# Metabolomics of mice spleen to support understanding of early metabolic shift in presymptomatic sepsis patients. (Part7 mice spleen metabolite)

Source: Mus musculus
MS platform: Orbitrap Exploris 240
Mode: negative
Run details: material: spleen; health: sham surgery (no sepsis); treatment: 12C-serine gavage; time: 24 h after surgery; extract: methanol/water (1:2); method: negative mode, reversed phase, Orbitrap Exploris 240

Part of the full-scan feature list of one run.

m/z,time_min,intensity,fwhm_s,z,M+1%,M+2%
311.884,1.34,4.8e5,3,-,-,-
347.995,1.34,3.7e5,3,1,8,-
110.985,1.34,3.7e5,2,-,-,-
396.163,1.34,2.6e5,3,-,-,-
347.861,1.34,2.0e5,3,-,-,-
345.864,1.34,2.0e5,3,-,-,-
220.083,1.34,1.8e5,4,-,-,-
366.152,1.34,1.6e5,3,-,-,-
266.088,1.34,1.5e5,3,-,-,-
263.961,1.34,1.4e5,4,-,-,-
269.927,1.34,1.4e5,3,-,-,-
299.937,1.34,1.4e5,3,-,-,-
414.014,1.34,1.3e5,3,-,-,-
384.003,1.34,1.2e5,2,-,-,-
395.096,1.34,1.1e5,3,-,-,-
423.963,1.34,1.1e5,2,-,-,-
284.947,1.34,9.2e4,3,-,-,-
313.881,1.34,9.1e4,3,-,-,-
301.935,1.34,9.0e4,4,-,-,-
279.945,1.34,9.0e4,2,-,-,-
271.924,1.34,8.6e4,3,-,-,-
283.939,1.34,8.5e4,5,-,-,-
361.010,1.34,8.0e4,3,-,-,-
152.996,1.34,7.9e4,3,-,-,-
349.857,1.34,6.2e4,3,-,-,-
344.948,1.34,6.0e4,4,-,-,-
365.086,1.34,5.8e4,3,-,-,-
152.002,1.35,4.6e5,3,-,-,-
377.049,1.35,1.5e5,3,-,-,-
274.919,1.35,1.4e5,3,-,-,-
310.896,1.35,9.1e4,3,-,-,-
254.986,1.35,7.8e4,4,-,-,-
422.108,1.35,7.4e4,3,-,-,-
368.059,1.36,4.5e5,3,1,11,-
262.105,1.36,4.3e5,3,-,-,-
110.976,1.36,1.1e5,3,-,-,-
154.947,1.36,6.8e4,27,-,-,-
215.905,1.37,4.4e5,3,-,-,-
225.897,1.37,3.4e5,10,1,4,-
217.902,1.37,2.5e5,3,-,-,-
274.152,1.37,2.3e5,3,-,-,-
179.928,1.37,2.2e5,3,-,-,-
288.132,1.37,1.9e5,3,-,-,-
157.037,1.37,1.5e5,3,-,-,-
189.957,1.37,1.4e5,3,-,-,-
270.121,1.37,1.1e5,3,-,-,-
197.902,1.37,1.0e5,6,-,-,-
181.925,1.37,8.8e4,2,-,-,-
225.934,1.37,8.0e4,3,-,-,-
191.073,1.37,7.5e4,2,-,-,-
132.868,1.39,5.1e5,9,-,-,-
136.863,1.39,1.7e5,9,-,-,-
170.941,1.39,1.6e5,27,-,-,-
348.859,1.39,1.6e5,10,-,-,-
126.881,1.39,1.0e5,5,-,-,-
170.871,1.39,8.1e4,5,-,-,-
229.874,1.39,7.1e4,7,-,-,-
128.878,1.39,7.0e4,5,-,-,-
349.868,1.39,6.1e4,5,-,-,-
134.865,1.40,4.4e5,9,-,-,-
105.019,1.40,4.3e5,3,-,-,-
206.103,1.40,3.7e5,3,-,-,-
215.160,1.40,3.5e5,3,-,-,-
313.953,1.40,3.4e5,3,1,9,57
146.082,1.40,2.5e5,3,-,-,-
152.120,1.40,1.7e5,3,-,-,-
323.982,1.40,1.2e5,3,-,-,-
157.872,1.40,1.2e5,5,-,-,-
334.011,1.40,7.6e4,3,-,-,-
252.066,1.40,6.2e4,3,-,-,-
187.861,1.40,5.9e4,5,-,-,-
136.910,1.40,5.7e4,5,-,-,-
229.884,1.40,5.6e4,3,-,-,-
215.067,1.41,2.4e5,3,1,9,-
339.838,1.41,1.2e5,10,-,-,-
304.870,1.42,1.5e5,16,1,17,-
227.895,1.42,1.3e5,7,-,-,-
343.995,1.43,1.8e5,5,1,15,-
131.046,1.43,1.2e5,4,-,-,-
225.055,1.43,1.1e5,3,-,-,-
259.023,1.43,1.0e5,5,-,-,-
321.966,1.43,9.4e4,3,-,-,-
263.961,1.43,7.9e4,2,-,-,-
285.990,1.43,6.3e4,5,-,-,-
243.062,1.44,1.5e5,3,-,-,-
345.178,1.44,7.7e4,3,-,-,-
389.168,1.45,4.7e5,3,1,14,-
283.942,1.45,2.3e5,6,-,-,-
285.940,1.45,1.6e5,4,-,-,-
207.045,1.45,1.1e5,3,-,-,-
168.030,1.45,9.4e4,3,-,-,-
88.040,1.46,3.4e5,3,-,-,-
173.009,1.46,2.6e5,5,-,-,-
351.105,1.46,2.4e5,3,-,-,-
115.088,1.46,1.8e5,3,-,-,-
300.006,1.46,1.4e5,3,-,-,-
160.062,1.46,1.4e5,3,-,-,-
259.003,1.46,9.3e4,3,-,-,-
416.064,1.46,8.2e4,3,-,-,-
276.114,1.46,8.0e4,3,-,-,-
